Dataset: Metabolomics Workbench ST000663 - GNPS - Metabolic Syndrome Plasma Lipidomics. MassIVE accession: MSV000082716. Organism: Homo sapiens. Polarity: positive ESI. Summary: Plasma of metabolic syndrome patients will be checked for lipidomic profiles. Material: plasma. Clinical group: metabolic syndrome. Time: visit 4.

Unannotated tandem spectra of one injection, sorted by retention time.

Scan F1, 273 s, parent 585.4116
{"msms": [[585.4192, 100], [541.1569, 2], [442.3379, 4], [413.2651, 7], [287.2558, 3], [211.1550, 1], [195.0403, 29], [169.1007, 2], [161.1300, 2], [145.0987, 5], [119.0828, 1], [116.9654, 2]]}

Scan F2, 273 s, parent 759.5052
{"msms": [[759.5041, 96], [757.1252, 7], [742.4764, 22], [742.4547, 2], [742.4306, 2], [686.4302, 2], [671.4030, 3], [655.3818, 15], [504.1134, 8], [430.1083, 4], [430.0843, 6], [369.2230, 6], [369.1701, 2], [342.0172, 3], [281.0488, 8], [220.1043, 3], [219.1753, 100], [185.0749, 3], [184.0723, 50], [177.1304, 5], [177.1210, 4], [125.0015, 3]]}

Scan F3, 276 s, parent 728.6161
{"msms": [[728.6104, 2], [711.5750, 2], [711.4662, 3], [391.2849, 100], [391.2162, 2], [338.3465, 3], [338.2700, 8], [279.1580, 13], [261.1487, 5], [167.0339, 10], [149.0243, 33], [113.1336, 5]]}

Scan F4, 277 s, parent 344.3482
{"msms": [[344.3509, 100], [327.1987, 11], [327.0786, 94], [251.0500, 3], [241.2368, 2], [233.0373, 4], [229.1056, 2], [228.0959, 4], [215.0254, 5], [174.9900, 3], [153.0716, 3], [152.0624, 3], [133.0889, 3]]}

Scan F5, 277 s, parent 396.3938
{"msms": [[396.3907, 23], [379.3533, 7], [379.2106, 39], [291.9713, 5], [261.1472, 6], [249.0756, 10], [247.9806, 2], [187.9217, 3], [149.0232, 100], [113.1337, 3], [101.0585, 8], [71.0864, 8], [59.0633, 25], [57.0724, 5], [55.0590, 5]]}

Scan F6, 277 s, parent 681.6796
{"msms": [[664.4632, 41], [664.4415, 20], [663.4516, 11], [621.4499, 5], [621.4086, 11], [621.3004, 8], [584.4769, 10], [577.2404, 8], [344.3749, 7], [344.3481, 100], [219.1756, 12]]}

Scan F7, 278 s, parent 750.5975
{"msms": [[750.5955, 9], [690.3995, 3], [472.4012, 4], [413.2676, 100], [360.1875, 4], [343.1533, 3], [184.0708, 4]]}

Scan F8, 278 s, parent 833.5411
{"msms": [[833.5411, 100], [798.5045, 4], [742.4450, 5], [704.3909, 7], [686.3804, 3], [648.3301, 10], [631.3275, 3], [630.3151, 2], [592.2663, 21], [564.3419, 2], [562.3282, 4], [524.2765, 12], [519.1961, 1], [498.2261, 3], [486.2244, 4], [468.2113, 4], [346.1768, 3], [306.1071, 2], [260.1682, 2], [219.1741, 29], [217.1582, 6], [163.1119, 4]]}

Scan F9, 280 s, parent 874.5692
{"msms": [[874.5572, 100], [577.5126, 10], [59.0621, 4]]}

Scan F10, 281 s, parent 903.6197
{"msms": [[903.6190, 100], [841.3199, 2], [88.1111, 5]]}

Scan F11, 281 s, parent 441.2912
{"msms": [[423.3626, 25], [380.9478, 94], [321.2094, 43], [276.9526, 100], [241.0785, 19], [216.9379, 18], [172.9448, 32]]}

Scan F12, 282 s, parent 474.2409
{"msms": [[418.1629, 100], [417.1576, 23], [362.1144, 3], [362.0952, 8], [361.1000, 6], [336.1821, 2], [305.0361, 3], [272.2091, 2], [229.0092, 3], [229.0025, 4], [210.9912, 4], [165.0336, 4], [148.0240, 3], [147.1167, 3], [147.0213, 13], [117.0111, 2]]}

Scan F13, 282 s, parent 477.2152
{"msms": [[417.1581, 100], [361.0956, 42], [335.2072, 4], [335.1758, 60], [305.0532, 3], [305.0325, 20], [287.0210, 2], [279.1147, 42], [277.1343, 2], [271.2044, 22], [243.1740, 5], [241.0561, 3], [229.0058, 2], [223.0524, 22], [215.1429, 19], [213.1614, 7], [193.0403, 5], [159.0822, 4], [147.1156, 3], [147.0189, 2], [143.0908, 3], [57.0719, 6]]}

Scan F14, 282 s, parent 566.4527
{"msms": [[566.4521, 100], [564.2141, 1], [510.1893, 11], [509.2151, 1], [509.1888, 3], [454.1231, 3], [432.3671, 1], [414.3336, 1], [399.2874, 5], [398.0629, 2], [349.2556, 1], [331.0073, 1], [280.1159, 1], [279.1165, 1], [249.2188, 1], [223.0510, 2], [197.1409, 1], [184.0715, 3], [147.1207, 1], [133.0646, 1], [125.0000, 1], [104.1078, 5]]}

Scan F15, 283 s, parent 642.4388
{"msms": [[642.4432, 16], [625.4092, 33], [625.3185, 100], [624.3165, 11], [621.3054, 18], [569.2617, 19], [569.2286, 4], [568.2498, 8], [565.2447, 11], [513.1952, 12], [512.1870, 22], [509.1879, 25], [457.1275, 4], [456.1333, 7], [455.1177, 4], [453.1239, 22], [397.0619, 4], [335.1777, 6], [279.1095, 5], [271.2098, 4], [223.0529, 4], [119.0862, 7]]}

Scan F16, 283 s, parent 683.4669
{"msms": [[654.2681, 3], [653.4092, 3], [624.4447, 6], [623.3132, 100], [622.3176, 22], [621.3174, 5], [567.2506, 26], [566.2642, 2], [566.2368, 7], [565.2521, 2], [511.1915, 23], [510.1944, 7], [510.1765, 13], [509.2015, 3], [500.4410, 3], [455.1174, 9], [454.1424, 4], [336.1878, 7], [335.1780, 6], [279.1224, 3], [272.2119, 2], [223.0529, 3]]}

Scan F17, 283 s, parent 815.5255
{"msms": [[815.5341, 78], [798.5099, 6], [781.5755, 24], [755.2837, 19], [737.3196, 3], [737.2985, 9], [737.2698, 12], [719.2666, 15], [695.2147, 3], [645.3389, 11], [643.2962, 38], [552.3423, 12], [334.1802, 6], [334.1615, 4], [219.1908, 5], [219.1724, 28], [195.0933, 3], [195.0568, 5], [195.0360, 100], [184.0708, 9], [134.9807, 4], [116.9647, 11]]}

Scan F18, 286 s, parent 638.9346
{"msms": [[622.3192, 17], [621.3088, 100], [619.3168, 3], [566.2510, 3], [565.2479, 57], [510.1881, 4], [509.1852, 80], [453.1234, 28], [433.1554, 4], [397.0606, 6], [335.1782, 20], [297.1263, 3], [279.1157, 18], [271.2068, 13], [243.1752, 2], [241.0628, 3], [223.0528, 17], [215.1434, 5], [205.0419, 2]]}

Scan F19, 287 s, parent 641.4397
{"msms": [[624.3194, 100], [623.3171, 7], [568.2567, 15], [567.2531, 6], [512.1952, 17], [511.1910, 11], [510.1869, 3], [456.1318, 3], [455.1289, 3], [336.1801, 2]]}

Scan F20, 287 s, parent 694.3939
{"msms": [[694.3985, 100], [621.3156, 14], [621.2946, 4], [579.5615, 3], [579.5379, 14], [509.1947, 2], [509.1724, 1], [74.0982, 9]]}

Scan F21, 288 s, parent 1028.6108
{"msms": [[1028.6161, 11], [638.3362, 38], [621.3113, 100], [565.2489, 9], [509.1852, 5]]}

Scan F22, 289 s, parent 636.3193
{"msms": [[622.3157, 4], [621.3107, 100], [619.3032, 61], [565.2504, 34], [509.1905, 5], [509.1630, 10], [477.1616, 3], [337.1602, 7], [89.0635, 2]]}

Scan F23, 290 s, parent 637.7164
{"msms": [[621.3094, 100], [565.2480, 23], [509.1841, 34], [453.1227, 8], [335.1775, 6], [279.1146, 5], [271.2054, 4], [223.0515, 4]]}

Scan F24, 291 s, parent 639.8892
{"msms": [[623.3166, 3], [622.3124, 100], [621.3102, 2], [566.2512, 29], [565.2460, 5], [510.1888, 37], [509.1852, 13], [454.1260, 10], [453.1227, 6], [336.1804, 5], [335.1773, 4], [280.1181, 4], [279.1145, 5], [272.2092, 3], [271.2055, 3], [224.0552, 3], [223.0518, 6]]}

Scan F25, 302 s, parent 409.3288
{"msms": [[392.2896, 53], [280.1600, 7], [279.1918, 6], [279.1591, 5], [262.1533, 3], [177.0910, 6], [168.0397, 7], [167.0346, 14], [165.0923, 3], [151.0742, 4], [150.0263, 42], [149.0230, 100], [121.0279, 2], [113.1330, 3], [71.0871, 6], [57.0733, 3]]}

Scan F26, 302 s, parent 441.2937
{"msms": [[441.2986, 100], [423.2853, 3], [423.2650, 1], [381.1844, 1], [338.9958, 17], [336.9727, 5], [336.9196, 2], [320.9852, 2], [320.9599, 3], [276.9870, 3], [275.0098, 4], [260.9644, 1], [258.9330, 2], [233.0050, 2], [216.9905, 2], [216.9333, 1], [214.9499, 4], [190.9552, 1], [188.8969, 5], [172.9447, 12], [154.9324, 3], [88.1146, 2]]}

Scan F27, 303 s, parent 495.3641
{"msms": [[495.3667, 67], [419.3526, 100], [413.2635, 17], [374.9362, 5], [307.2313, 2], [239.1274, 2], [216.9458, 2], [195.1037, 3], [169.0461, 5], [153.0542, 20], [141.0541, 3], [125.0595, 10]]}

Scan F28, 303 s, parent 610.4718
{"msms": [[610.4648, 85], [595.4442, 2], [593.4454, 25], [592.4827, 5], [580.4488, 2], [580.4233, 3], [551.4691, 5], [508.3115, 5], [508.2702, 4], [507.2684, 4], [489.0732, 6], [431.3868, 100], [415.0373, 7], [400.9865, 4], [355.0705, 39], [327.1526, 3], [326.9675, 3], [284.3180, 3], [281.0482, 11], [268.9791, 3], [221.0849, 11], [165.0914, 24]]}

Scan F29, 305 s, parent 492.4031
{"msms": [[492.4059, 46], [475.2972, 100], [419.2394, 38], [363.1722, 74], [307.1069, 32], [251.0465, 23], [102.1279, 76], [100.1123, 4]]}

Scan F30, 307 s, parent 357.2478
{"msms": [[357.2497, 100], [348.2438, 45], [338.9676, 4], [264.2720, 2], [239.1415, 2], [236.2475, 5], [236.2343, 8], [213.9379, 3], [184.0758, 2], [181.9689, 6], [180.9572, 8], [162.9672, 3], [162.9527, 11], [162.9433, 25], [136.9328, 1], [118.9202, 13]]}

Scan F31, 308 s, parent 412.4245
{"msms": [[412.4261, 26], [395.3894, 34], [395.3579, 25], [377.2347, 25], [377.1812, 33], [354.3898, 32], [297.2768, 77], [149.1318, 5], [149.0227, 54], [59.0645, 100]]}

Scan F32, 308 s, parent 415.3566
{"msms": [[387.3340, 33], [385.2106, 22], [355.7299, 47], [341.3097, 100], [303.1482, 39], [205.1313, 60], [191.1085, 49], [191.0998, 12], [177.0888, 96], [151.0891, 21], [151.0745, 75], [135.0886, 26], [119.0922, 46], [85.0693, 39], [81.0686, 15], [79.0557, 5]]}

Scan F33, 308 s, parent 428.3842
{"msms": [[428.3904, 100], [411.2947, 12], [188.1063, 6], [165.0847, 3], [102.1269, 28], [88.1148, 8]]}

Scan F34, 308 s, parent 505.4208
{"msms": [[505.4193, 100], [487.3971, 15], [487.3668, 15], [463.3942, 8], [463.3751, 35], [445.3839, 6], [445.3615, 4], [433.3734, 6], [427.3713, 20], [235.1393, 11], [217.1183, 7], [179.0658, 5], [177.0921, 5], [151.0813, 2], [139.0785, 2]]}

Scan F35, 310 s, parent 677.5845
{"msms": [[659.5311, 4], [186.0779, 16], [185.0761, 37], [184.0733, 100]]}

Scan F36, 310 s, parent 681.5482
{"msms": [[681.5494, 100], [679.1718, 1], [639.3157, 11], [622.4771, 37], [621.3203, 2], [583.2508, 3], [561.3516, 2], [498.4850, 20], [492.4828, 2], [474.4626, 2], [468.4689, 4], [433.1488, 4], [387.1923, 2], [377.1006, 1], [331.1305, 3], [184.0738, 1]]}

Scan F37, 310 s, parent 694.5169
{"msms": [[694.5177, 100], [692.2822, 4], [664.9954, 3], [664.9742, 8], [654.4022, 1], [642.4510, 2], [579.5560, 4], [579.5327, 18], [498.4866, 2], [492.4804, 4], [492.4666, 2], [474.4694, 11], [448.7878, 4], [97.1016, 1]]}

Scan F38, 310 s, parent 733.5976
{"msms": [[675.5367, 100], [184.0713, 35]]}

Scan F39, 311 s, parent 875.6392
{"msms": [[844.5563, 27], [844.4866, 13], [789.4752, 13], [485.3697, 36], [413.2628, 100], [195.0316, 3]]}

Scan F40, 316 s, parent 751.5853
{"msms": [[734.4675, 13], [734.4312, 3], [723.5323, 6], [721.5527, 17], [721.5252, 7], [720.5337, 17], [708.5724, 13], [664.4640, 26], [568.5201, 6], [540.4923, 11], [540.4673, 15], [540.4517, 12], [540.4191, 3], [360.1947, 19], [184.0723, 100], [163.0802, 6], [125.0012, 7]]}

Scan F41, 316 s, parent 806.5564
{"msms": [[806.5559, 100], [788.5532, 1], [760.5489, 1], [724.5217, 1], [666.4431, 2], [661.4672, 8], [650.4368, 10], [621.5418, 1], [621.4380, 3], [606.4271, 2], [603.5391, 1], [569.3298, 2], [550.3592, 2], [550.3366, 2], [537.3393, 5], [495.2758, 1], [477.3242, 1], [354.1348, 2], [341.1341, 1], [282.1081, 1], [222.0936, 1], [184.0725, 17]]}

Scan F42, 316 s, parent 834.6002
{"msms": [[834.5889, 100], [817.5166, 17], [816.6202, 6], [816.5826, 52], [803.5051, 5], [799.5235, 3], [776.5425, 3], [772.5135, 4], [720.5297, 5], [705.3856, 9], [704.3898, 7], [701.5572, 4], [649.3405, 8], [543.2921, 4], [510.4940, 8], [492.4761, 44], [264.2660, 6], [236.2375, 8], [220.1805, 4], [219.1902, 8], [219.1727, 10], [184.0733, 14]]}

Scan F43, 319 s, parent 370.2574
{"msms": [[370.2583, 100], [361.2539, 39], [352.2440, 2], [265.1534, 2], [262.2505, 17], [252.1453, 4], [240.0270, 4], [222.0203, 16], [180.9567, 8], [162.9444, 35], [136.9259, 1], [133.1034, 4], [118.9227, 20], [104.1097, 1], [81.0740, 4]]}

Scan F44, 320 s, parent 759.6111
{"msms": [[701.5575, 100], [185.0741, 2], [184.0732, 34]]}

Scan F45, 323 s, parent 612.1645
{"msms": [[595.1326, 34], [577.1113, 6], [373.0834, 10], [357.0612, 4], [355.0698, 100], [299.0634, 23], [297.0819, 52], [285.0076, 3], [281.0514, 84], [266.9981, 2], [225.0408, 11], [223.0640, 31], [207.0350, 12], [191.0003, 4], [73.0534, 2]]}

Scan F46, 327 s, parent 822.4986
{"msms": [[822.5070, 100], [819.8799, 1], [805.5386, 1], [792.4764, 1], [766.4133, 2], [763.4850, 2], [763.4572, 1], [760.5144, 2], [652.4589, 1], [639.5295, 1], [639.4891, 3], [604.3449, 1], [586.3539, 1], [586.3158, 2], [586.2966, 1], [432.3791, 1], [432.3548, 4], [431.3615, 2], [386.1712, 2], [368.1522, 1], [219.1722, 1], [184.0724, 14]]}

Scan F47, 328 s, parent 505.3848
{"msms": [[505.3842, 100], [445.3584, 8], [432.3542, 12], [428.3586, 12], [427.3686, 52], [415.3545, 12], [392.2587, 15], [392.2377, 12], [209.0903, 8], [205.1231, 8], [203.1083, 6], [169.1994, 5], [167.0693, 15], [151.0747, 2], [149.0252, 5], [59.0615, 18]]}

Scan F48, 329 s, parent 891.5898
{"msms": [[860.4818, 14], [831.5546, 14], [831.4977, 14], [804.5614, 60], [804.5297, 30], [799.5117, 39], [787.5499, 9], [787.5222, 15], [745.5157, 15], [742.4111, 9], [727.5428, 18], [727.4982, 38], [614.5563, 20], [614.5213, 100], [613.5316, 8], [613.5145, 34], [564.3423, 33], [503.3084, 18], [444.2207, 10], [363.1823, 9], [219.1689, 43], [163.1173, 14]]}

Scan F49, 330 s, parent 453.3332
{"msms": [[453.3338, 100], [435.3812, 4], [187.0379, 37]]}

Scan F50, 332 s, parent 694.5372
{"msms": [[635.4952, 10], [579.5328, 100], [186.0753, 6], [184.0753, 4]]}

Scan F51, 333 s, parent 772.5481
{"msms": [[772.5443, 100], [754.5256, 1], [712.5412, 10], [653.4651, 1], [529.4828, 1], [184.0725, 12]]}

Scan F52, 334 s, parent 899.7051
{"msms": [[839.5145, 7], [711.5359, 2], [602.5340, 3], [471.4180, 2], [453.3926, 100], [453.3358, 45], [452.3917, 3], [430.3748, 2], [429.3758, 6], [187.0392, 5]]}

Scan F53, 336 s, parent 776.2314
{"msms": [[776.2323, 100], [741.1951, 15], [730.5386, 2], [725.1594, 1], [519.1379, 5], [503.1082, 14], [445.1207, 23], [429.0883, 20], [415.0368, 3], [389.1123, 3], [371.1006, 41], [359.0312, 4], [355.0695, 44], [341.0187, 11], [299.0638, 4], [297.0832, 6], [285.0124, 2], [281.0515, 13], [266.9987, 5], [223.0643, 6], [184.0743, 2], [149.0447, 1]]}

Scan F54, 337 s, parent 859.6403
{"msms": [[469.3671, 17], [469.3258, 6], [413.2670, 100], [184.0758, 2]]}

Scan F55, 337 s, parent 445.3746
{"msms": [[445.3743, 100], [428.3521, 76], [427.3661, 7], [400.3711, 5], [400.3558, 24], [316.2575, 2], [315.2541, 3], [307.3054, 7], [186.1188, 8], [185.1157, 9], [139.1097, 2], [121.0995, 4], [59.0637, 2]]}

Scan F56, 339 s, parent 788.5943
{"msms": [[730.5345, 100], [184.0739, 24]]}

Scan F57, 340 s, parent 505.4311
{"msms": [[488.4146, 11], [463.3780, 18], [457.3608, 21], [446.3672, 13], [445.3847, 100], [445.3506, 19], [429.3628, 10], [428.3578, 18], [427.3490, 18], [423.4037, 75], [326.3145, 32], [239.1278, 32], [238.1205, 41], [221.1135, 12], [209.0839, 21], [205.1261, 17], [191.1057, 20], [167.0707, 45], [157.1408, 11], [156.1382, 38], [93.0668, 10], [59.0630, 75]]}

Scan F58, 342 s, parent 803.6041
{"msms": [[786.5315, 31], [730.4678, 4], [221.1809, 19], [220.1780, 77], [219.1746, 100], [203.1429, 2]]}

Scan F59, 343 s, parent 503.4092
{"msms": [[461.4019, 27], [431.3591, 52], [431.3394, 13], [401.3377, 100], [167.0659, 60], [73.0684, 5]]}

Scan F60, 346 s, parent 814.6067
{"msms": [[814.5955, 18], [756.5548, 100], [755.4597, 2], [631.4681, 3], [184.0742, 12]]}
